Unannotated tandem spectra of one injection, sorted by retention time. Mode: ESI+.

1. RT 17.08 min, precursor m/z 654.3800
# Strong (> 25 %)
150.960; 152.965; 285.068; 291.215; 335.223; 510.250; 511.234; 597.387; 636.428; 637.411

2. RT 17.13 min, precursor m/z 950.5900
# Strong (> 25 %)
915.605
# Weak (≤ 25 %)
313.179; 474.258; 513.346; 514.345; 515.344; 675.420; 714.494; 715.497; 933.588

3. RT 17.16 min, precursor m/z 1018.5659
# Strong (> 25 %)
493.286; 549.375; 777.437; 833.544; 1001.570
# Weak (≤ 25 %)
265.176; 793.543; 909.863; 928.656; 1000.758

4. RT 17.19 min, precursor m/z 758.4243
# Strong (> 25 %)
184.008; 493.267; 741.335
# Weak (≤ 25 %)
289.126; 529.471; 573.422; 617.667; 643.355; 723.564; 742.061

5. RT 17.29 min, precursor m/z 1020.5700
# Strong (> 25 %)
494.343; 550.352; 778.472; 779.469; 834.589; 835.530; 1003.618
# Weak (≤ 25 %)
493.320; 495.301; 551.420

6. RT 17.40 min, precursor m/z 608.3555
# Strong (> 25 %)
283.079; 291.217; 465.179; 591.354
# Weak (≤ 25 %)
150.959; 165.079; 209.083; 253.105; 327.058; 335.230

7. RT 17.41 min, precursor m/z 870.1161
# Strong (> 25 %)
496.067; 853.370
# Weak (≤ 25 %)
339.952; 514.099; 851.555; 852.696

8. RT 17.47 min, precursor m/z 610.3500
# Strong (> 25 %)
285.037; 291.178; 467.199; 593.355
# Weak (≤ 25 %)
152.931; 165.030; 209.061; 335.213; 466.207; 592.389

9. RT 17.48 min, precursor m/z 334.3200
# Strong (> 25 %)
285.298; 334.322
# Weak (≤ 25 %)
105.905; 114.942; 175.786; 235.847; 258.841; 265.861; 297.723

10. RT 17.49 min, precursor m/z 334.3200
# Strong (> 25 %)
122.046; 285.284; 315.305
# Weak (≤ 25 %)
74.087; 118.055; 123.027; 284.283; 286.269; 297.280; 316.291

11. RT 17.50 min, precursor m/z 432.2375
# Strong (> 25 %)
414.242; 415.210
# Weak (≤ 25 %)
129.021; 321.017; 331.218; 361.313; 376.218; 397.292; 413.335; 416.065

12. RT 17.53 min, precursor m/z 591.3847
# Strong (> 25 %)
296.159; 427.289; 440.316; 485.349; 515.367; 574.410
# Weak (≤ 25 %)
239.105; 383.273; 500.379; 528.364

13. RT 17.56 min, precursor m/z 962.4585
# Strong (> 25 %)
759.430; 795.408; 927.442; 945.516
# Weak (≤ 25 %)
227.023; 325.157; 475.253; 511.245; 569.415; 741.416

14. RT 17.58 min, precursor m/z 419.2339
# Strong (> 25 %)
345.239
# Weak (≤ 25 %)
245.151; 251.046; 307.109; 363.171

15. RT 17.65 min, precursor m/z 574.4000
# Strong (> 25 %)
291.211; 431.244; 557.424
# Weak (≤ 25 %)
165.052; 184.026; 235.079; 249.100; 335.237; 417.211; 556.586

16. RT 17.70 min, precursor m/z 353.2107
# Strong (> 25 %)
297.165; 335.291
# Weak (≤ 25 %)
227.131; 241.080; 269.137; 283.135; 315.214; 317.281; 325.252; 336.286

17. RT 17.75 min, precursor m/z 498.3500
# Strong (> 25 %)
184.038; 479.371; 480.356
# Weak (≤ 25 %)
104.086; 105.066; 185.037; 186.049; 441.240; 442.237; 478.414

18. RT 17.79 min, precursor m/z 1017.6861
# Strong (> 25 %)
496.379; 522.382; 625.486
# Weak (≤ 25 %)
478.341; 504.443; 510.453; 536.463; 679.421; 958.786; 999.642

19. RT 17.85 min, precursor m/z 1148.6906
# Strong (> 25 %)
713.493; 913.606; 1113.703
# Weak (≤ 25 %)
313.208; 401.189; 473.287; 513.366; 673.420; 801.454; 873.545

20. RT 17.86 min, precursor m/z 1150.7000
# Strong (> 25 %)
1115.700
# Weak (≤ 25 %)
513.428; 514.352; 674.429; 675.420; 714.489; 715.560; 875.525; 914.635; 915.622

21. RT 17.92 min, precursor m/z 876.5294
# Strong (> 25 %)
313.212; 401.195; 513.358; 601.348; 713.471; 841.530; 859.528
# Weak (≤ 25 %)
201.041; 529.295; 729.382

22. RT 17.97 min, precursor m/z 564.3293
# Strong (> 25 %)
421.156
# Weak (≤ 25 %)
150.957; 165.033; 209.064; 239.020; 283.052; 291.197; 327.075; 335.225; 547.300

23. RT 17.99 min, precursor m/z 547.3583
# Strong (> 25 %)
378.217; 383.253; 396.301; 441.352; 471.373; 484.323; 530.360
# Weak (≤ 25 %)
399.265; 413.258; 424.316

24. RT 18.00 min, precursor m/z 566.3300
# Strong (> 25 %)
121.065; 153.013
# Weak (≤ 25 %)
109.023; 147.080; 151.015; 153.048; 165.091; 209.117; 247.205; 291.232

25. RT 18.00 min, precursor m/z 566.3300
# Strong (> 25 %)
423.164; 549.328
# Weak (≤ 25 %)
152.951; 209.068; 285.047; 291.215; 328.290; 335.215; 422.199; 428.412

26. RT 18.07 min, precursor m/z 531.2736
# Strong (> 25 %)
389.311; 390.274; 513.359
# Weak (≤ 25 %)
235.118; 307.096; 373.186; 387.211; 397.181; 411.163; 514.346

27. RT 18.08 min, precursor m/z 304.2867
# Strong (> 25 %)
122.022; 212.201; 256.243; 258.206; 285.193; 286.232; 287.137
# Weak (≤ 25 %)
247.189; 248.181; 257.192

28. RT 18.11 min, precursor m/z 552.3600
# Strong (> 25 %)
184.073; 185.077
# Weak (≤ 25 %)
120.966; 164.008; 186.078; 389.305; 411.286; 509.264

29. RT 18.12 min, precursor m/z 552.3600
# Strong (> 25 %)
184.027; 185.015; 186.020; 509.278
# Weak (≤ 25 %)
163.948; 411.289; 429.307; 534.308

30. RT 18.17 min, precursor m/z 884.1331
# Strong (> 25 %)
510.112
# Weak (≤ 25 %)
339.993; 528.083; 867.025

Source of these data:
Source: Homo sapiens
Mass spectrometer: LTQ Orbitrap Velos
Preparation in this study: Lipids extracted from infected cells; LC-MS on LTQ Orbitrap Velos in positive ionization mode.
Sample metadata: method: lipidomics, positive ionization, LTQ Orbitrap Velos; time: 72 h post-infection; material: cells; dose: MOI 5; treatment: icSARS-CoV infection; strain: 2B4
Study: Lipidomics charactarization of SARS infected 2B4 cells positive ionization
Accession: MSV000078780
